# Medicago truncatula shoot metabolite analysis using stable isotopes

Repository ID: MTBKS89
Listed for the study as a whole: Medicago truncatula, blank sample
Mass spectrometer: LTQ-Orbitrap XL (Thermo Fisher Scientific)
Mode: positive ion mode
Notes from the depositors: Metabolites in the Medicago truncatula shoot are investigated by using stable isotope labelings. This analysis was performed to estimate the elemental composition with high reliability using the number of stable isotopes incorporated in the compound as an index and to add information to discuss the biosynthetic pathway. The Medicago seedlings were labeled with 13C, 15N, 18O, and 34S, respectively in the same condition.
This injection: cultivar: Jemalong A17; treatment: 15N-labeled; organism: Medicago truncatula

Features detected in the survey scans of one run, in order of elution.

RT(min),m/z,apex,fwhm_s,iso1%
17.47,167.013,4.5e5,31,-
17.47,609.303,1.7e5,7,-
17.50,207.088,7.4e5,5,-
17.50,159.092,3.6e5,8,-
17.50,147.057,3.0e5,8,-
17.50,144.081,3.0e5,8,-
17.50,289.050,2.8e5,10,-
17.50,132.081,2.7e5,7,-
17.50,820.362,1.7e5,5,70
17.50,161.086,1.6e5,5,-
17.50,567.256,1.5e5,7,26
17.50,118.065,1.4e5,8,-
17.50,447.135,1.3e5,7,-
17.50,200.109,1.2e5,8,-
17.50,160.089,1.2e5,5,-
17.50,439.172,1.2e5,8,-
17.52,525.220,2.0e5,8,-
17.52,602.257,1.9e5,7,-
17.54,387.163,6.7e5,7,22
17.54,205.104,4.7e5,11,9
17.54,205.091,3.8e5,10,-
17.54,202.068,2.9e5,7,13
17.54,623.209,2.1e5,8,30
17.54,167.107,1.7e5,7,-
17.54,207.085,1.5e5,11,-
17.54,611.282,1.2e5,7,-
17.56,379.160,2.5e5,7,-
17.56,593.199,2.3e5,7,19
17.56,414.198,2.2e5,7,-
17.56,283.134,2.0e5,7,16
17.56,397.171,2.0e5,7,-
17.56,419.153,1.9e5,6,-
17.56,185.118,1.4e5,8,-
17.56,410.239,1.3e5,7,-
17.56,203.128,1.3e5,7,-
17.56,365.181,1.2e5,7,-
17.59,555.215,1.7e5,9,-
17.59,436.146,1.4e5,6,-
17.61,406.135,4.3e5,7,18
17.61,135.102,2.3e5,9,7
17.61,450.198,1.8e5,6,-
17.64,353.135,5.3e5,8,20
17.64,411.090,1.7e5,7,22
17.64,430.138,1.5e5,7,-
17.64,613.177,1.5e5,9,29
17.64,336.108,1.4e5,8,-
17.64,376.179,1.4e5,6,-
17.64,375.117,1.2e5,8,16
17.66,264.108,4.0e5,9,17
17.66,265.105,3.2e5,9,12
17.66,354.132,2.4e5,8,16
17.69,328.233,3.6e5,9,16
17.69,278.164,2.4e5,9,15
17.69,283.176,1.3e5,9,-
17.72,300.202,2.5e5,9,-
17.72,283.108,2.2e5,11,14
17.72,282.111,1.6e5,11,13
17.75,406.171,3.8e5,8,16
17.75,167.013,3.5e5,54,7
17.75,369.166,3.3e5,8,-
17.75,371.160,2.3e5,8,-
17.75,370.163,1.9e5,8,-
17.75,394.135,1.2e5,8,-
17.78,424.255,4.5e5,8,17
17.78,503.261,3.1e5,14,28
17.78,436.343,2.9e5,180,-
17.78,209.154,2.7e5,8,-
17.78,340.161,2.4e5,10,-
17.78,429.211,2.2e5,10,-
17.78,356.156,1.6e5,10,-
17.78,426.234,1.5e5,8,-
17.78,321.119,1.4e5,10,-
17.78,409.208,1.4e5,8,-
17.81,205.084,3.2e5,10,11
17.81,422.143,2.9e5,10,17
17.81,421.146,2.8e5,10,-
17.81,343.187,1.6e5,10,-
17.81,204.087,1.3e5,8,-
17.81,316.212,1.3e5,8,-
17.81,295.129,1.3e5,10,-
17.81,426.102,1.2e5,10,-
17.81,403.197,1.2e5,10,-
17.85,405.137,4.2e5,11,21
17.85,375.093,3.5e5,10,15
17.85,511.183,2.8e5,10,-
17.85,196.061,2.2e5,10,-
17.85,512.180,1.7e5,10,-
17.85,510.186,1.6e5,8,-
17.85,513.177,1.2e5,10,-
17.89,243.063,6.5e5,9,9
17.89,400.182,6.5e5,11,16
17.89,242.066,2.4e5,11,-
17.89,428.213,2.1e5,11,-
17.89,323.088,1.8e5,13,12
17.89,365.145,1.8e5,11,16
17.89,383.155,1.6e5,11,-
17.89,368.229,1.6e5,13,14
17.89,555.215,1.5e5,6,50
17.89,185.117,1.3e5,9,-
17.92,365.181,1.2e5,15,-
